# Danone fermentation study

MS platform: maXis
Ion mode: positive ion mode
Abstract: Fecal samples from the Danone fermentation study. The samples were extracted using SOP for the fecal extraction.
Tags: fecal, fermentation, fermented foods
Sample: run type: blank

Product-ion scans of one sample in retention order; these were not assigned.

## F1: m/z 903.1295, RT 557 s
115.0745(3.3) 117.0880(3.6) 175.1343(8.0) 186.1283(1.9) 203.0851(1.9)
302.1967(3.0) 343.2462(2.2) 349.2167(2.0) 360.2564(3.0) 447.2892(3.4)
465.3415(2.9) 523.3907(2.0) 559.5137(2.2) 587.5587(4.8) 732.6542(7.3)
733.6321(2.3) 758.4561(2.1) 869.0345(2.3) 899.7218(3.1) 899.9614(3.2)
900.0981(4.8) 900.1470(27.8) 900.3094(2.9) 900.6396(27.8) 901.0525(3.3)
901.1442(13.5) 901.6185(12.3) 903.1317(100.0)

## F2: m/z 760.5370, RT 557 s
87.0442(51.2) 99.0802(84.3) 101.0966(60.2) 117.0912(82.0) 175.1335(46.4)
215.1442(42.3) 233.1766(42.9) 247.8349(55.0) 306.2083(47.7) 380.2458(43.7)
380.7524(40.6) 389.2547(58.1) 409.2697(68.9) 438.2891(87.4) 438.7915(40.8)
447.2946(68.0) 467.3111(100.0) 467.8092(53.1) 496.3334(86.2) 496.8308(53.8)
525.3546(60.5) 525.8527(43.3) 554.3776(76.1) 583.3881(44.8) 621.4163(40.2)
679.4619(55.4) 737.4942(54.0) 757.5286(45.8)

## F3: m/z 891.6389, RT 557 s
81.0318(23.9) 87.0455(23.3) 117.0912(100.0) 118.0887(13.0) 166.1267(11.2)
175.1362(92.9) 176.1326(15.5) 186.1261(40.1) 215.1454(30.1) 233.1762(66.2)
271.2037(11.2) 273.1995(14.3) 291.2203(28.3) 299.1760(10.2) 302.1982(16.8)
303.2072(10.2) 327.1334(10.9) 337.1065(27.3) 365.1313(12.1) 447.2961(12.1)
456.8350(11.5) 476.3228(10.6) 482.3773(10.2) 661.4459(23.9) 715.6694(12.4)
761.4001(10.6) 783.5643(12.7) 888.0981(16.8)

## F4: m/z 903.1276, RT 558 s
101.0716(1.8) 115.0780(2.0) 117.0907(9.1) 186.1291(2.5) 233.1789(4.9)
264.1868(1.7) 291.2141(3.2) 338.0906(1.9) 365.1387(3.9) 447.2968(2.2)
587.5496(4.8) 589.5482(1.8) 732.6463(7.8) 733.6356(2.3) 733.6653(2.1)
734.6446(2.9) 735.4491(1.7) 735.5092(2.0) 786.5209(2.0) 898.9497(2.5)
899.2772(2.2) 899.6392(8.1) 900.1451(14.6) 900.2942(2.6) 900.6498(13.8)
901.1484(16.9) 901.6078(16.5) 903.1270(100.0)

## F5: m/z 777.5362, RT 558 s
81.0328(5.6) 87.0433(8.8) 99.0793(13.9) 117.0920(10.8) 137.1060(4.7)
157.1216(10.6) 175.1342(6.8) 194.9347(3.6) 229.1434(7.8) 233.1766(4.4)
235.1600(6.3) 273.2032(4.1) 276.8477(3.6) 293.1961(4.8) 302.2061(4.7)
330.7396(4.4) 338.1047(3.8) 389.2671(5.3) 445.0925(3.8) 621.4131(5.5)
701.4869(4.6) 756.5081(4.1) 760.8722(4.2) 773.5152(4.1) 775.0450(10.4)
775.5510(13.4) 775.8543(3.8) 777.5347(100.0)

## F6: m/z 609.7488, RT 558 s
81.0291(13.0) 87.0444(8.3) 88.0462(5.7) 102.0394(6.8) 117.0917(5.8)
191.1261(12.2) 204.1376(5.8) 213.0690(6.4) 215.1442(7.0) 233.1641(7.2)
244.1719(12.8) 267.1791(6.4) 283.2908(5.7) 291.2256(6.8) 297.0894(5.7)
302.2051(6.4) 310.3223(6.2) 313.2033(6.4) 319.1952(7.7) 337.1064(9.8)
340.3531(9.2) 351.1961(6.2) 447.2916(7.5) 546.7361(7.5) 607.1219(6.2)
607.5661(7.2) 609.7482(100.0)

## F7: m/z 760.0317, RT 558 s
81.0308(45.8) 87.0440(40.4) 99.0797(73.4) 117.0916(96.6) 157.1214(70.2)
175.1329(62.3) 186.1245(36.9) 267.1781(68.0) 286.8604(38.9) 325.2190(57.9)
363.9178(41.8) 380.2446(50.1) 389.2537(50.6) 409.2719(59.6) 409.7704(47.9)
438.2891(87.8) 447.2961(52.3) 467.3104(66.0) 467.8143(75.6) 496.3340(100.0)
496.8347(62.5) 525.3513(69.7) 554.3730(51.4) 679.4550(61.2) 737.5041(92.6)
756.5041(45.5) 757.5202(41.1) 758.0119(42.3)

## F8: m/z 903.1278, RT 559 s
87.0450(2.9) 117.0921(3.8) 167.0224(1.4) 175.1354(1.9) 233.1712(2.0)
244.1671(1.7) 273.1807(2.0) 288.1508(1.7) 291.2243(2.4) 337.1102(3.8)
455.3146(1.5) 587.5494(1.8) 732.6470(4.3) 733.6609(2.6) 735.4398(1.9)
891.6529(1.6) 892.1537(1.9) 899.1084(1.4) 899.6376(4.3) 899.9708(2.5)
900.1471(27.7) 900.2734(2.4) 900.6439(20.6) 900.9564(1.6) 901.1488(21.5)
901.3950(1.7) 901.6262(11.9) 903.1254(100.0)

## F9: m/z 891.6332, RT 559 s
81.0312(18.2) 101.0929(10.0) 115.0749(11.1) 117.0903(100.0) 157.1231(15.2)
175.1328(38.6) 176.1337(8.6) 186.1232(23.0) 215.1459(18.4) 233.1723(26.9)
242.1994(11.1) 244.1685(27.6) 271.2166(11.3) 273.1866(16.3) 291.2166(26.5)
299.7410(8.6) 302.2108(17.7) 302.7103(12.3) 365.1407(14.0) 371.2423(9.0)
409.2596(8.3) 409.7751(10.2) 438.3152(9.2) 505.3546(8.3) 679.4557(9.8)
888.0143(8.8) 888.1063(12.5) 888.5860(14.6)

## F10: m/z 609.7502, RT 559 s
81.0293(14.6) 87.0438(7.7) 99.0776(9.1) 115.0766(5.0) 117.0909(7.8)
157.1073(4.2) 175.0678(4.0) 175.1360(9.2) 186.1209(7.5) 227.8120(3.9)
233.1651(8.2) 244.1502(4.5) 247.0071(4.0) 247.8230(4.7) 271.1535(3.9)
273.1769(4.5) 313.2016(7.2) 342.2303(4.5) 365.1352(5.5) 524.6160(4.9)
563.3907(7.6) 583.3834(6.0) 607.4068(4.5) 607.5569(6.9) 608.0775(4.0)
609.7505(100.0)

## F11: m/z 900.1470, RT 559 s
99.0813(14.4) 108.0869(11.2) 117.0937(24.7) 118.0933(10.3) 173.1190(13.4)
175.1183(16.2) 255.1612(16.2) 273.1949(13.7) 291.2167(11.9) 292.2296(10.3)
311.2103(11.9) 331.2311(15.9) 337.1004(12.8) 368.7547(10.6) 621.4067(14.4)
814.5562(10.9) 815.0328(12.5) 841.9119(15.3) 842.2590(10.9) 892.1229(13.7)
892.6313(10.6) 895.0908(13.4) 895.6923(15.3) 896.7117(29.7) 897.6838(40.6)
898.1636(31.6) 898.3054(11.6) 900.1536(100.0)

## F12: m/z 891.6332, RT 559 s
81.0305(23.0) 101.0947(36.5) 108.0863(12.7) 115.0767(17.0) 117.0905(94.9)
118.0984(17.3) 137.1064(11.7) 175.1325(100.0) 186.1235(37.9) 215.1445(63.7)
229.1497(15.6) 233.1756(64.3) 244.1676(48.5) 273.1877(40.2) 291.2162(27.2)
292.2212(13.3) 302.2086(36.5) 302.7122(20.0) 331.2363(16.8) 337.1060(12.7)
349.2594(18.2) 465.3402(12.2) 505.3229(12.4) 525.3439(12.2) 621.4122(11.5)
737.5049(12.4) 887.6039(12.2) 888.1019(15.0)

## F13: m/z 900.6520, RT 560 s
81.0313(22.2) 87.0429(14.4) 97.0623(10.0) 99.0780(17.2) 117.0892(48.5)
145.0822(10.8) 157.1222(11.1) 175.1331(31.6) 233.1787(25.2) 234.1820(15.0)
243.1573(12.2) 281.7592(13.9) 309.9326(10.0) 603.4119(10.8) 732.6514(23.5)
733.6570(13.9) 795.5675(10.8) 815.0322(13.0) 816.0611(14.4) 841.2344(11.1)
841.9114(13.9) 865.3705(10.5) 896.6973(12.2) 897.6470(31.0) 897.6851(28.3)
898.6536(15.8) 899.1478(26.0) 900.6489(100.0)

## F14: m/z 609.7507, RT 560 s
81.0708(5.3) 87.0416(5.8) 101.0978(6.8) 117.0883(10.9) 175.1346(4.4)
186.1339(4.7) 244.1684(9.6) 267.1810(9.9) 288.8332(4.2) 306.2809(4.6)
331.7343(4.8) 332.2123(4.8) 602.0889(5.2) 604.1810(4.9) 604.5349(4.6)
606.3875(4.2) 607.5294(5.6) 607.7682(5.4) 609.7469(100.0)

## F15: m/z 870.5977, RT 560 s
87.0451(45.1) 101.0936(8.7) 117.0904(45.1) 145.0857(7.9) 157.1222(12.9)
203.1279(12.1) 207.1229(11.2) 233.1786(8.4) 258.1643(8.8) 262.2573(17.9)
280.2630(7.2) 302.2113(12.3) 316.2143(7.1) 337.1053(13.4) 341.1944(12.1)
505.3420(8.7) 593.2848(12.0) 692.6528(22.0) 693.6614(14.0) 710.6658(74.3)
711.6680(34.5) 849.5813(30.0) 850.0751(17.4) 866.5964(7.6) 867.6318(32.0)
868.1272(14.9) 868.6378(17.0) 870.6006(100.0)

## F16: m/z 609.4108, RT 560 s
81.0301(6.7) 101.0953(6.7) 117.0893(6.8) 137.0301(4.4) 157.1046(4.2)
175.1317(5.9) 186.1220(6.1) 206.1441(3.9) 215.1569(3.8) 241.2401(5.1)
244.1665(10.6) 267.1778(6.3) 273.1873(6.8) 291.2203(6.8) 305.8652(3.8)
313.1999(5.4) 325.3015(7.1) 337.1138(4.4) 344.8989(7.6) 365.1340(3.8)
545.3621(5.6) 548.0636(3.8) 553.3606(4.1) 567.6870(4.1) 606.3869(4.9)
606.4244(4.4) 607.4133(4.7) 609.4132(100.0)

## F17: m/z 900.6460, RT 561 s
101.0954(16.6) 117.0927(51.6) 131.0394(10.1) 175.1321(28.5) 186.1233(16.1)
233.1801(30.5) 256.1570(12.7) 337.1040(17.7) 371.2363(12.2) 416.7874(10.6)
429.2865(17.5) 447.2945(13.9) 503.2933(10.1) 534.4575(10.8) 563.3797(13.9)
661.4473(10.1) 732.6438(14.4) 734.6622(10.8) 735.4641(12.7) 842.2680(30.0)
842.8913(10.3) 896.7052(13.2) 897.6789(17.7) 897.8018(11.3) 898.1281(11.5)
898.6706(16.8) 899.1390(25.7) 900.6470(100.0)

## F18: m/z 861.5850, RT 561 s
81.0299(11.9) 87.0442(100.0) 108.0863(7.5) 115.0733(8.1) 117.0922(28.2)
145.0890(6.1) 157.1261(9.1) 159.1367(6.6) 175.1344(15.5) 195.1476(6.7)
200.1230(11.7) 203.1284(35.2) 215.1472(17.7) 229.1446(11.3) 233.1733(20.7)
258.1640(9.4) 262.1857(6.1) 273.1879(6.0) 284.7094(7.3) 287.1843(14.9)
291.2234(6.0) 302.2121(7.5) 316.2094(10.9) 341.1973(6.0) 545.3686(6.6)
778.0387(7.5) 858.5972(6.7) 859.0628(9.2)

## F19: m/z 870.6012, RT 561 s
87.0442(55.6) 99.0823(9.8) 117.0904(12.3) 157.1221(7.5) 175.1317(23.0)
185.1255(9.7) 200.1175(7.7) 233.1710(8.3) 280.2579(8.4) 365.1382(17.8)
429.2798(8.0) 692.6492(28.8) 693.6676(11.9) 710.6627(35.2) 711.6703(14.5)
725.2830(8.0) 786.2210(8.3) 849.5689(27.5) 850.0764(44.6) 850.5767(21.3)
851.0847(10.6) 851.5613(7.4) 866.6061(10.6) 867.6042(22.9) 867.6393(19.5)
868.1311(26.5) 868.6304(11.7) 870.6037(100.0)

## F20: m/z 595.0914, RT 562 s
109.0648(11.2) 115.0750(13.2) 117.0830(17.6) 137.1087(16.9) 146.1103(12.8)
157.1024(28.4) 175.1335(26.3) 186.1281(20.9) 215.1454(44.3) 233.1765(13.2)
264.2624(23.0) 265.1945(14.2) 271.9832(10.5) 273.7053(19.9) 282.2832(16.9)
291.2134(16.9) 309.3432(14.2) 310.3096(100.0) 311.3117(27.7) 327.3241(22.6)
331.2264(14.5) 337.1086(10.5) 356.0768(10.5) 365.1446(14.2) 411.0540(10.5)
447.2999(11.2) 505.3450(13.2) 593.4583(22.6)

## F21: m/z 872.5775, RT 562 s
81.0316(2.0) 87.0447(11.3) 117.0945(4.1) 145.0863(1.6) 175.1308(2.2)
203.1293(1.7) 207.1243(1.8) 233.1745(2.4) 306.2077(2.3) 316.2087(2.3)
365.1312(2.6) 389.2757(2.2) 438.2894(1.9) 692.6508(3.6) 693.6589(1.7)
710.6625(10.4) 711.6617(4.8) 764.5222(1.7) 821.0540(3.4) 849.5575(3.3)
850.0755(3.5) 850.5679(3.0) 851.0891(2.0) 870.0274(3.0) 870.1012(37.6)
870.6008(35.8) 871.0184(2.2) 872.5798(100.0)

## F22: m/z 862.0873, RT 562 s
81.0302(23.8) 87.0434(100.0) 99.0797(19.6) 101.0952(19.8) 108.0874(12.8)
117.0921(38.7) 133.0876(15.1) 145.0854(13.0) 159.1416(8.8) 175.1334(30.8)
200.1223(39.7) 203.1293(47.1) 215.1684(9.0) 229.1444(22.4) 233.1713(19.8)
258.1625(20.6) 261.1695(12.8) 264.1515(10.0) 287.1873(14.1) 293.2009(9.2)
313.2039(10.6) 316.2066(9.2) 345.2357(14.0) 349.2526(10.2) 475.2885(11.2)
764.2107(13.4) 859.9437(9.6) 860.2413(11.0)

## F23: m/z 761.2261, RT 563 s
81.0308(74.2) 87.0440(52.5) 99.0799(66.2) 101.0954(47.4) 117.0901(96.8)
175.1343(71.3) 215.1458(52.2) 233.1780(67.5) 364.2448(37.4) 380.2490(50.1)
389.2538(69.2) 409.2668(70.0) 438.2856(100.0) 438.7898(44.4) 447.2925(52.9)
467.3108(79.5) 467.8113(61.5) 496.3303(99.2) 496.8290(41.6) 505.3307(47.1)
525.3503(65.7) 525.8578(49.0) 554.3672(40.0) 583.3989(47.4) 612.9155(48.2)
621.4207(47.2) 679.4615(72.9) 737.5076(74.4)

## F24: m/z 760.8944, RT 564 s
99.0804(80.0) 101.0965(41.3) 117.0913(90.5) 175.1339(62.0) 233.1781(50.2)
248.1652(45.0) 267.1779(59.7) 305.8692(54.2) 325.2263(47.3) 344.9053(42.6)
380.2530(43.1) 389.2531(63.8) 409.2659(76.5) 438.2885(80.6) 438.7910(53.0)
447.2931(66.9) 467.3088(100.0) 467.8097(51.6) 496.3312(63.2) 496.8307(57.2)
505.3371(49.1) 525.3567(73.1) 525.8522(50.2) 554.3708(60.8) 554.8736(49.8)
583.3915(46.1) 737.5074(69.2) 757.5166(50.7)

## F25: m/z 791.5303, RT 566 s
81.0309(10.7) 99.0826(12.2) 115.0741(16.7) 117.0937(8.9) 157.1261(13.0)
185.1203(10.9) 190.9018(14.7) 206.1529(8.5) 233.1736(7.8) 235.1640(12.4)
293.2124(14.3) 337.1027(7.6) 338.1071(7.6) 342.9066(7.6) 448.9125(7.6)
458.7459(8.9) 467.0117(8.1) 737.5133(7.2) 752.5057(9.1) 768.5251(13.0)
769.0206(7.8) 769.0654(9.9) 787.5392(23.4) 788.5573(15.1) 789.0491(39.7)
789.5126(8.1) 789.5569(27.5) 791.5294(100.0)

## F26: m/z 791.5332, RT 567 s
81.0314(7.8) 87.0429(8.6) 99.0807(13.0) 138.9003(4.2) 157.1263(12.0)
175.1335(7.3) 178.8178(4.4) 186.1299(6.8) 206.1430(9.2) 215.1616(9.9)
233.1794(9.7) 264.1821(4.4) 337.1051(7.1) 445.2311(4.7) 583.8893(4.9)
737.5176(5.0) 739.5195(5.4) 764.2144(7.1) 764.8718(6.2) 765.1693(4.2)
769.0274(4.8) 787.0513(4.5) 787.5443(4.7) 788.5364(6.2) 788.6578(5.0)
789.0560(17.8) 789.5563(23.8) 791.5345(100.0)

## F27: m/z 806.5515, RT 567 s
99.0789(12.1) 115.0751(6.7) 117.0892(12.6) 121.0257(7.1) 157.1024(6.9)
157.1246(9.1) 166.1442(10.9) 175.1352(12.5) 185.1062(6.5) 229.1450(7.5)
233.1811(18.4) 273.1816(7.3) 280.6915(7.5) 291.2202(10.9) 316.1920(7.5)
322.2148(9.7) 337.0976(7.7) 371.2555(7.3) 389.2617(6.9) 713.3773(7.3)
734.5789(6.5) 759.5185(8.5) 764.2003(6.5) 764.8680(9.1) 769.7294(6.7)
804.0787(29.4) 804.5530(12.1) 806.5538(100.0)

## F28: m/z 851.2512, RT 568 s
117.0901(12.9) 167.0541(17.1) 223.0660(28.5) 224.0672(7.4) 225.0451(26.0)
233.1716(7.6) 268.9774(11.6) 281.0479(11.6) 285.0102(18.3) 297.0806(11.1)
298.0865(9.8) 299.0599(24.8) 301.0677(8.0) 337.1119(9.2) 355.0688(100.0)
356.0721(21.2) 357.0638(13.5) 359.0268(30.3) 371.1020(72.5) 372.0989(16.8)
373.1008(7.7) 429.0912(26.7) 445.1197(33.6) 446.1228(12.8) 447.1214(8.9)
577.1187(8.1) 807.9946(10.0) 851.2450(9.5)

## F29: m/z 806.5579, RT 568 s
81.0309(4.4) 87.0425(4.6) 99.0775(6.4) 117.0932(10.2) 157.1198(7.9)
175.1327(7.9) 206.1465(5.8) 215.1675(4.3) 224.1821(5.3) 233.1788(4.2)
235.1652(4.5) 244.1674(6.5) 272.2118(4.2) 293.2005(6.7) 345.9016(4.4)
485.8314(4.1) 505.3253(5.7) 513.2001(4.1) 595.4750(4.0) 759.5374(4.2)
764.5267(10.1) 802.6051(9.5) 802.8745(5.6) 803.2546(4.5) 803.6635(4.2)
804.0838(19.0) 804.5770(17.9) 806.5605(100.0)

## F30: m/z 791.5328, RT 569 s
87.0450(14.9) 99.0798(15.6) 115.0742(19.8) 117.0910(13.7) 132.1011(9.9)
157.1254(46.1) 158.1264(14.7) 166.1623(13.1) 175.1322(17.2) 190.9037(8.3)
233.1764(17.4) 235.1562(13.3) 293.2005(8.9) 331.2502(9.7) 337.0946(8.1)
446.2342(10.1) 563.3704(9.1) 747.5005(11.9) 761.1356(8.1) 764.5353(10.1)
768.5287(18.2) 787.5524(18.8) 788.3914(9.3) 788.4912(8.5) 788.5309(14.3)
789.0512(65.6) 789.5532(61.4) 791.5338(100.0)
